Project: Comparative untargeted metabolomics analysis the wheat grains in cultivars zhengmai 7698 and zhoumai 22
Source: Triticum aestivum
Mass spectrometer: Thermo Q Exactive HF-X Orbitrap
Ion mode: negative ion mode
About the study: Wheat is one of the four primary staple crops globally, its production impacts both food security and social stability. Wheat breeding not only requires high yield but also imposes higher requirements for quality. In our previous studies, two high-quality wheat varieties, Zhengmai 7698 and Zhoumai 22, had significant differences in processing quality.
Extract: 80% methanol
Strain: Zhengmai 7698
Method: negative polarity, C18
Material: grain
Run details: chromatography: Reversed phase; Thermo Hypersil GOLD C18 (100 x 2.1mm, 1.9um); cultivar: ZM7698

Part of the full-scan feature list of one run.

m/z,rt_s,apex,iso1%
1029.3130,93,4.7e6,47
525.1443,93,3.9e6,-
717.1712,93,2.7e6,-
383.1196,93,2.4e6,-
898.1902,93,2.3e6,84
751.2132,93,2.2e6,29
555.1180,93,1.7e6,-
929.2375,93,1.4e6,-
691.1027,93,1.3e6,-
633.1286,94,4.0e6,19
607.1278,94,3.3e6,-
133.0083,94,3.1e6,-
354.0613,94,2.8e6,-
832.2286,94,2.1e6,-
1163.3332,94,1.8e6,44
737.1425,94,1.1e6,-
445.0734,94,1.1e6,-
913.2666,94,3.7e6,32
1075.3192,94,3.0e6,-
867.2602,94,2.9e6,29
113.0231,94,2.8e6,-
441.0338,94,1.9e6,-
1127.2828,94,1.3e6,-
439.0752,95,7.0e6,-
455.1022,95,6.6e6,18
409.0966,95,4.5e6,18
561.1206,95,2.1e6,-
513.0864,95,1.1e6,-
497.1131,95,5.8e6,21
965.2308,95,1.4e6,36
425.0612,96,1.2e6,-
609.1244,96,1.0e6,-
572.1534,96,2.9e6,-
687.1968,96,1.5e6,-
623.1136,97,1.2e6,-
133.0494,97,1.2e6,-
387.1035,98,2.9e6,-
221.5590,98,1.5e6,-
587.1158,98,1.9e6,-
341.2313,98,1.8e6,-
113.0233,99,2.4e6,-
733.2029,99,2.2e6,26
341.2199,99,2.2e6,-
821.2190,99,2.0e6,-
503.3606,99,1.7e6,-
779.2085,99,1.6e6,-
341.1403,99,1.5e6,-
737.7378,99,1.3e6,-
341.0569,99,1.2e6,-
133.0190,99,3.1e6,-
141.0184,99,1.9e6,-
603.1292,99,1.5e6,-
440.0261,100,1.0e6,-
818.2632,101,1.0e6,60
133.0415,102,2.7e6,-
133.0206,102,2.3e6,-
133.0078,103,2.7e6,-
133.0084,103,2.7e6,-
190.9721,103,1.1e6,-
252.9636,103,3.1e6,-
133.0214,103,2.1e6,-
232.9389,103,1.7e6,-
216.9663,103,1.5e6,-
133.0007,103,1.4e6,-
347.0234,103,1.4e6,-
201.0012,104,3.1e6,-
222.9833,104,2.2e6,-
144.9909,104,1.4e6,-
133.0265,105,1.2e6,-
605.1943,107,3.3e6,-
557.0812,107,1.4e6,-
414.0436,108,1.1e6,-
619.1740,109,4.8e6,26
134.0462,111,2.5e6,-
164.9468,111,1.1e6,-
145.0133,112,2.0e6,-
337.0781,112,4.7e6,16
701.1923,113,4.9e6,27
763.1854,113,3.1e6,28
733.2034,113,3.1e6,28
779.2090,113,2.3e6,32
362.0510,113,1.7e6,12
687.1974,113,1.4e6,27
509.1992,114,2.7e6,21
603.1787,114,2.3e6,23
445.1832,114,2.2e6,19
122.0237,114,1.8e6,-
781.2269,114,1.6e6,32
463.1941,114,1.1e6,-
499.1707,114,1.4e6,19
188.0560,115,3.2e6,7
158.0451,115,1.4e6,-
457.1206,115,1.0e6,19
144.0770,115,3.8e6,7
540.0545,115,1.5e6,19
212.0649,115,1.0e6,-
173.0449,116,2.4e6,-
182.9905,117,3.0e6,7
218.0667,117,1.2e6,-
828.2723,117,1.1e6,36
306.0604,118,1.3e6,-
146.9377,119,3.4e6,-
160.8412,119,2.8e6,-
123.9454,119,1.1e6,-
167.0204,120,1.4e6,-
404.0437,121,1.9e6,18
128.0343,121,7.7e6,-
359.9961,121,6.5e6,-
344.0326,121,2.7e6,12
396.0461,121,1.7e6,-
390.0294,121,1.6e6,-
288.0662,121,1.6e6,-
426.0236,121,1.5e6,-
254.0783,121,1.3e6,-
635.1437,121,1.1e6,24
350.0406,121,1.1e6,-
358.9884,121,1.1e6,-
137.0235,122,3.9e6,-
520.0861,122,1.6e6,20
157.0108,123,1.6e6,-
159.0291,124,3.3e6,-
190.9687,124,1.1e6,-
162.8383,125,2.7e6,-
129.0183,126,7.3e6,-
203.0193,127,3.2e6,8
249.0551,127,1.9e6,11
161.0448,127,8.0e6,7
827.2689,127,3.4e6,-
190.9720,129,1.8e6,-
191.0405,130,1.0e6,-
191.0324,131,2.1e6,-
191.0690,133,2.9e6,7
190.9700,133,2.7e6,6
269.0703,133,1.1e6,-
290.9453,134,1.3e6,-
259.0072,134,3.9e6,-
289.9369,134,3.3e6,-
274.9724,134,1.9e6,-
234.9838,134,1.7e6,11
448.9931,134,1.5e6,18
232.9881,134,1.2e6,-
280.9892,135,5.2e6,8
213.0014,135,5.0e6,9
427.0108,135,4.2e6,14
204.0873,135,4.0e6,-
235.0458,135,2.0e6,10
435.9584,135,1.8e6,-
312.9268,135,1.5e6,-
217.0351,135,1.3e6,-
310.9693,135,1.9e6,13
248.9783,135,1.3e6,-
436.9660,135,1.0e6,20
128.9586,136,2.4e6,-
270.9605,136,1.0e6,-
141.0184,138,1.7e6,-
162.8383,139,4.3e6,-
160.0608,139,2.3e6,-
288.1204,139,1.1e6,-
177.0762,140,1.1e6,-
133.0496,142,3.1e6,5
196.0222,142,1.7e6,-
168.0660,143,1.3e6,-
151.0254,143,1.9e6,-
141.0185,143,1.6e6,-
145.0134,144,1.3e6,-
130.0500,145,2.8e6,-
330.1199,146,1.5e6,17
172.0609,146,1.2e6,-
141.0185,148,1.5e6,-
279.0392,148,6.7e6,12
289.0681,148,2.9e6,11
116.9275,148,2.7e6,-
137.0235,149,3.4e6,-
182.9906,155,5.0e6,-
172.9617,155,1.0e6,-
611.1457,155,2.6e6,27
252.9967,156,1.2e6,10
141.0185,157,1.6e6,-
244.9616,157,1.0e6,-
164.8355,158,3.5e6,-
223.0281,167,1.2e6,8
170.0453,168,1.6e6,9
260.0236,168,1.2e6,10
132.8669,169,4.3e6,-
185.0062,170,1.9e6,-
206.9884,170,1.6e6,7
200.9714,170,1.0e6,-
180.0661,174,6.2e6,-
137.0235,174,3.3e6,-
248.0542,174,2.6e6,10
137.0235,179,3.3e6,-
206.9724,182,2.2e6,-
137.0235,185,3.4e6,-
178.9772,185,3.2e6,-
158.9778,185,2.4e6,-
141.0185,185,1.8e6,-
134.8644,186,5.3e6,-
132.8669,186,5.1e6,-
256.9553,189,1.2e6,-
134.0463,191,4.5e6,-
